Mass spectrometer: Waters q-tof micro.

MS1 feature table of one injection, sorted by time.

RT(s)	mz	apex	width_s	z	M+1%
281	696.491	1.9e3	1	-	-
281	521.449	1.3e3	2	-	-
281	848.569	4.1e3	3	-	-
281	589.520	3.1e3	5	1	39
281	722.585	2.5e3	4	-	-
281	702.532	1.8e3	1	-	-
281	757.553	1.0e4	3	-	-
281	311.259	6.4e3	3	1	23
281	838.557	4.3e3	5	-	-
281	582.509	3.8e3	2	-	-
281	547.475	3.6e3	3	1	31
281	665.460	2.7e3	4	-	-
282	149.024	2.6e3	5	-	-
282	884.613	2.2e3	5	1	54
282	802.574	2.1e3	4	-	-
282	102.128	1.8e3	3	-	-
282	856.587	1.5e3	2	-	-
282	338.340	1.4e3	5	-	-
282	816.548	1.8e3	1	-	-
282	627.538	1.7e3	2	-	-
282	874.562	1.6e3	1	-	-
282	587.467	1.6e3	2	1	49
282	708.515	3.9e3	4	-	-
282	731.620	1.6e3	2	-	-
282	889.576	1.6e3	3	-	-
282	565.484	1.3e3	1	-	-
282	847.634	3.4e3	3	-	-
282	579.537	3.4e3	3	1	46
282	850.558	3.2e3	5	1	51
282	839.563	2.7e3	6	-	-
282	733.581	2.4e3	2	-	-
282	791.543	1.8e3	3	-	-
282	685.436	1.4e3	2	-	-
282	825.550	1.3e3	3	-	-
283	790.564	7.6e3	3	1	36
283	840.571	5.8e3	3	-	-
283	779.581	4.7e3	3	-	-
283	823.605	3.0e3	4	-	-
283	775.543	2.1e3	3	-	-
283	611.555	1.9e3	2	-	-
283	891.594	1.6e3	3	-	-
283	846.637	7.3e3	3	1	57
283	732.542	4.8e3	1	-	-
283	806.565	4.8e3	2	1	74
283	788.543	4.0e3	1	-	-
283	836.533	3.2e3	11	-	-
283	721.506	2.2e3	2	-	-
283	653.555	1.5e3	1	-	-
283	798.534	5.2e3	4	-	-
283	842.607	3.9e3	1	1	41
283	859.597	3.0e3	3	-	-
283	611.539	2.5e3	2	1	37
283	632.571	1.9e3	3	-	-
283	703.563	1.7e3	4	-	-
283	774.534	4.4e3	2	-	-
283	903.596	2.1e3	3	-	-
283	716.556	6.9e3	2	1	41
283	887.563	4.2e3	3	1	52
283	748.528	3.1e3	3	1	47
283	585.527	2.6e3	2	-	-
283	656.570	1.9e3	1	-	-
283	797.633	1.6e3	1	-	-
284	806.601	8.8e3	2	-	-
284	643.567	5.0e3	2	1	46
284	809.638	3.4e3	3	-	-
284	658.532	1.4e3	3	1	41
284	799.538	2.9e3	3	1	50
284	708.583	1.9e3	2	-	-
284	780.586	9.9e3	2	1	51
284	738.550	7.0e3	2	1	46
284	882.610	6.4e3	3	-	-
284	830.513	3.7e3	2	1	56
284	520.508	1.5e3	2	1	55
284	738.544	7.5e3	2	1	42
284	807.609	3.8e3	2	-	-
284	702.538	2.4e3	3	-	-
284	765.570	1.8e3	3	-	-
284	790.539	1.8e3	3	-	-
284	819.634	1.5e3	1	-	-
285	888.651	1.4e3	2	1	75
285	790.610	4.1e3	2	-	-
285	730.533	3.8e3	1	-	-
286	627.538	2.2e3	2	1	58
286	797.587	2.2e3	2	-	-
286	762.248	6.3e3	2	-	-
286	760.360	2.2e3	2	-	-
286	767.052	1.5e3	2	2	108
286	185.077	2.0e3	4	-	-
286	761.975	1.5e3	2	-	-
286	738.584	1.1e4	1	-	-
286	1149.843	1.6e3	2	2	77
286	1162.856	1.4e3	2	-	-
287	735.222	9.5e3	1	1	19
287	736.373	4.7e3	1	-	-
287	772.537	3.2e3	1	-	-
287	760.199	1.8e3	3	-	-
287	759.546	1.5e3	2	-	-
287	759.639	1.4e3	3	-	-
287	734.276	1.3e3	2	-	-
287	735.370	2.2e3	3	2	138
287	716.522	1.9e3	2	-	-
287	808.583	8.1e3	2	-	-
287	730.577	3.0e3	2	-	-
287	760.296	2.6e3	1	-	-
287	759.560	1.9e3	2	-	-
287	826.637	1.5e3	1	-	-
287	832.585	2.4e3	3	-	-
287	735.491	1.8e3	3	-	-
288	716.535	2.2e3	1	-	-
288	765.595	4.9e3	6	-	-
288	764.309	1.5e3	1	-	-
288	109.967	1.4e3	2	-	-
288	109.989	1.4e3	3	-	-
288	765.609	4.0e3	2	-	-
288	760.256	1.5e3	2	-	-
288	760.342	2.1e3	4	-	-
288	762.852	2.0e3	2	-	-
288	761.502	1.9e3	5	-	-
288	109.941	1.5e3	1	-	-
288	746.343	1.3e3	1	-	-
289	761.843	5.8e3	3	2	102
289	761.331	3.1e3	5	-	-
289	762.753	3.0e3	3	-	-
289	1162.860	1.8e3	6	2	98
289	761.488	2.4e3	3	-	-
289	826.627	2.1e3	1	-	-
289	779.562	2.0e3	8	2	112
289	762.696	1.7e3	4	-	-
289	605.553	1.1e4	4	1	49
289	738.548	7.7e3	3	-	-
289	760.224	2.1e3	3	-	-
289	742.542	7.7e3	4	1	47
289	607.393	2.1e3	3	-	-
290	793.071	1.8e3	4	-	-
290	680.483	4.0e3	3	1	50
290	1175.368	2.4e3	5	2	75
290	560.507	1.6e3	1	-	-
290	787.924	1.5e3	3	-	-
290	786.332	1.5e3	2	-	-
290	787.127	9.2e3	2	-	-
290	787.274	6.3e3	2	1	18
290	777.566	5.9e3	6	-	-
290	791.608	2.3e3	2	-	-
290	787.871	1.8e3	2	-	-
290	786.210	1.6e3	2	-	-
290	788.439	1.6e3	2	-	-
290	740.548	1.5e3	4	-	-
290	787.516	2.3e3	2	-	-
290	502.498	2.0e3	2	-	-
290	788.068	1.5e3	2	-	-
291	631.567	4.4e3	4	1	47
291	757.623	4.2e3	3	-	-
291	1176.369	2.6e3	5	-	-
291	891.595	1.6e3	3	-	-
291	824.557	7.2e3	5	-	-
291	702.542	2.1e3	3	1	56
291	1162.362	1.6e3	6	-	-
291	1176.881	1.4e3	3	-	-
291	787.745	1.3e3	1	-	-
292	772.525	2.8e3	3	1	54
292	785.597	3.1e3	4	-	-
292	755.570	1.8e3	3	-	-
292	724.526	1.5e3	2	-	-
292	780.565	4.2e3	4	1	48
292	1175.870	3.1e3	5	-	-
292	1188.377	2.6e3	4	1	90
292	785.584	2.6e3	2	-	-
292	817.588	2.5e3	2	-	-
292	842.589	1.6e3	3	-	-
292	793.570	5.2e3	1	-	-
292	840.578	4.5e3	5	-	-
292	730.559	2.9e3	1	-	-
292	816.623	2.8e3	3	-	-
292	778.572	2.7e3	5	1	63
292	608.525	1.5e3	2	-	-
292	798.549	8.3e3	3	1	45
292	754.573	4.6e3	2	-	-
292	876.573	3.4e3	3	1	59
292	825.554	3.2e3	3	1	59
292	845.659	1.6e3	4	-	-
292	805.572	1.5e3	4	-	-
293	850.564	5.2e3	2	1	38
293	848.616	3.8e3	2	1	63
293	844.642	2.2e3	4	-	-
293	748.522	1.5e3	2	1	67
293	708.512	1.5e3	5	-	-
293	701.526	1.4e3	2	-	-
293	786.411	1.4e3	3	-	-
293	850.632	9.1e3	3	1	49
293	798.623	6.2e3	3	-	-
293	822.612	5.8e3	2	-	-
293	760.651	6.1e3	1	-	-
293	818.631	2.8e3	2	-	-
293	814.546	1.6e3	2	1	47
293	847.640	1.5e3	3	-	-
293	668.620	7.0e3	3	1	53
293	888.651	6.3e3	3	1	72
293	626.520	1.9e3	3	-	-
294	806.580	2.1e3	3	-	-
294	1189.388	1.9e3	2	-	-
294	730.529	1.4e3	2	-	-
294	841.580	2.5e3	6	-	-
294	838.555	2.4e3	5	1	67
294	826.610	3.6e3	3	-	-
294	786.514	3.3e3	4	-	-
294	760.506	2.2e3	3	-	-
294	730.549	2.2e3	2	-	-
294	793.553	2.1e3	3	-	-
294	521.508	1.9e3	2	-	-
294	608.528	1.6e3	1	-	-
294	740.533	8.1e3	2	1	39
294	844.656	2.1e3	3	-	-
294	778.566	1.8e3	2	-	-
294	773.590	7.3e3	4	-	-
294	846.632	2.7e3	3	-	-
294	742.562	1.7e3	3	-	-
295	551.501	3.3e3	3	1	49
295	807.515	2.4e3	3	-	-
296	769.002	6.1e3	1	-	-
296	551.507	3.8e3	3	1	43
296	809.654	8.0e3	8	-	-
296	115.229	1.4e3	2	-	-
296	806.511	5.2e3	3	-	-
297	728.564	1.4e3	3	-	-
297	889.663	2.3e3	2	-	-
297	688.529	6.2e3	3	1	39
297	825.653	2.6e3	4	-	-
297	840.579	2.6e3	2	-	-
297	714.541	2.5e3	4	-	-
298	801.614	2.5e3	1	-	-
298	762.516	2.0e3	6	1	62
298	802.579	4.3e3	2	-	-
298	914.669	1.3e3	1	-	-
298	818.606	8.4e3	3	1	52
298	838.542	1.9e3	2	-	-
298	841.574	1.6e3	3	-	-
298	653.548	1.3e3	4	-	-
298	791.586	4.4e3	1	-	-
298	783.598	3.3e3	2	-	-
298	728.609	2.2e3	3	-	-
298	773.580	2.0e3	2	-	-
298	844.630	1.8e3	3	1	54
299	759.603	6.1e3	3	-	-
299	728.591	2.9e3	2	-	-
299	710.592	2.5e3	3	-	-
299	782.499	2.3e3	2	1	41
299	756.491	2.0e3	3	-	-
299	851.646	1.9e3	3	-	-
299	757.552	1.4e3	3	-	-
299	784.605	5.2e3	3	1	28
299	657.583	3.7e3	2	-	-
299	685.561	2.7e3	3	-	-
299	803.585	2.3e3	2	-	-
299	809.586	6.7e3	3	1	66
299	824.552	2.5e3	3	1	26
299	689.524	1.8e3	4	-	-
299	658.544	7.8e3	2	1	45
299	313.274	3.6e3	3	-	-
299	788.525	3.3e3	5	1	36
299	385.273	2.1e3	2	-	-
299	838.552	1.9e3	2	-	-
299	844.607	1.5e3	3	-	-
299	608.524	1.4e3	3	-	-
299	842.637	1.3e3	1	-	-
299	634.539	1.3e3	2	-	-
300	635.543	4.3e3	2	1	44
300	392.293	2.8e3	3	-	-
300	840.567	2.6e3	9	-	-
300	848.654	1.8e3	2	-	-
300	339.290	1.8e3	3	-	-
300	842.580	1.5e3	3	-	-
300	917.608	1.5e3	3	1	49
300	537.536	7.2e3	2	1	41
300	684.557	5.5e3	4	-	-
300	858.598	4.7e3	3	-	-
300	757.622	3.7e3	2	-	-
300	508.285	2.1e3	2	1	38
300	814.545	1.9e3	2	-	-
300	859.591	1.8e3	3	-	-
300	149.023	1.7e3	4	-	-
300	812.534	3.4e3	4	-	-
300	876.655	2.2e3	1	1	50
300	846.632	6.0e3	2	1	49
300	793.579	4.8e3	2	-	-
300	842.606	3.0e3	2	1	47
300	765.554	1.6e3	3	-	-
300	810.652	5.1e3	4	-	-
300	800.546	5.0e3	2	-	-
300	816.576	5.0e3	3	1	33
300	784.619	4.6e3	3	-	-
300	629.554	2.7e3	3	1	50
300	637.551	2.3e3	3	1	58
300	793.552	2.0e3	7	-	-
300	490.501	1.8e3	2	-	-
301	850.632	6.5e3	4	-	-
301	806.573	5.4e3	2	1	43
301	829.681	1.8e3	3	-	-
301	764.629	1.3e3	2	-	-
301	389.307	6.8e3	3	1	19
301	562.518	4.6e3	3	1	59
301	876.642	2.2e3	3	1	44
301	851.589	1.6e3	2	-	-
301	817.611	1.3e3	2	-	-
302	512.314	9.4e3	3	1	33
302	522.526	2.9e3	2	1	40
302	364.262	1.0e4	3	-	-
302	851.638	3.2e3	3	1	39
302	850.563	2.6e3	3	-	-
302	783.579	8.5e3	3	-	-
302	735.573	5.0e3	4	-	-
302	784.609	4.8e3	3	-	-
302	851.632	2.8e3	3	1	45
302	773.583	1.6e3	1	-	-
303	757.532	1.4e3	3	-	-
303	783.568	6.5e3	5	-	-
303	804.613	2.0e3	3	-	-
303	605.547	2.7e3	3	-	-
303	733.553	1.6e3	1	-	-
303	841.563	1.3e3	4	-	-
303	811.668	3.7e3	1	-	-
303	788.539	2.2e3	3	1	57
304	860.614	1.0e4	3	1	49
304	772.574	6.1e3	1	-	-
304	767.577	4.8e3	4	-	-
304	825.617	6.4e3	3	-	-
304	876.593	2.5e3	3	-	-
304	808.589	6.6e3	3	1	42
304	798.588	6.6e3	3	-	-
304	806.609	1.6e3	3	-	-
304	832.652	2.0e3	3	1	65
304	837.547	1.4e3	1	-	-
304	846.602	4.1e3	3	1	52
305	812.539	5.5e3	4	1	44
305	864.566	3.3e3	2	1	53
305	810.635	3.0e3	2	-	-
305	746.532	3.3e3	1	-	-
305	848.652	6.6e3	3	1	47
305	706.540	2.0e3	4	-	-
306	783.575	6.5e3	3	-	-
306	1155.881	1.4e3	2	2	105
306	888.648	6.9e3	3	1	60
306	844.619	4.8e3	3	1	58
306	781.591	4.2e3	5	-	-
306	809.653	1.5e3	3	-	-
306	842.559	1.3e3	2	-	-
306	811.658	2.9e3	2	-	-
306	740.571	1.7e3	1	-	-
306	1141.382	2.0e3	1	-	-
306	1142.882	2.0e3	2	2	72
306	767.556	1.9e3	1	-	-
306	750.615	9.8e3	4	1	13
306	804.656	2.4e3	2	-	-
306	764.546	1.8e3	3	-	-
307	818.601	7.2e3	4	1	47
307	810.646	5.3e3	2	-	-
307	837.573	2.7e3	2	-	-
307	765.569	2.0e3	3	-	-
307	763.601	1.9e3	2	-	-
307	747.261	1.7e3	4	-	-
307	1129.881	1.7e3	3	-	-
307	747.113	2.2e3	3	-	-
307	764.561	2.2e3	2	-	-
307	811.558	1.5e3	1	-	-
307	799.631	5.5e3	3	-	-
307	1128.380	3.0e3	3	-	-
307	1141.890	2.5e3	4	2	95
307	825.641	2.4e3	2	-	-
307	516.513	5.8e3	3	1	35
307	264.268	1.3e3	2	-	-
307	810.635	5.2e3	4	1	71
307	721.090	2.7e3	1	-	-
307	721.235	2.3e3	2	-	-
307	1102.858	1.6e3	2	-	-
307	748.051	1.4e3	4	-	-
308	575.521	4.7e3	5	-	-
308	1128.882	3.6e3	3	-	-
308	1115.375	2.6e3	3	2	147
308	1126.035	2.2e3	3	1	109
308	590.492	1.9e3	5	-	-
308	721.518	1.4e3	2	-	-
308	720.366	1.3e3	2	-	-
308	481.455	1.3e3	2	-	-
308	863.633	3.9e3	3	-	-
308	653.550	3.0e3	3	1	52
308	809.621	1.8e3	2	-	-
308	816.555	6.6e3	3	1	51
308	810.563	3.4e3	4	-	-
309	1129.377	2.4e3	3	-	-
309	837.568	1.9e3	1	-	-
309	746.521	3.7e3	5	-	-
309	830.560	1.8e3	1	-	-
309	1141.406	1.6e3	1	-	-
309	392.778	1.4e3	5	-	-
309	862.630	7.1e3	4	-	-
309	887.629	1.3e3	5	-	-
309	785.567	6.1e3	4	-	-
309	834.601	2.3e3	1	-	-
309	766.533	2.1e3	1	-	-
309	804.653	1.7e3	2	-	-
309	914.662	1.6e3	3	-	-
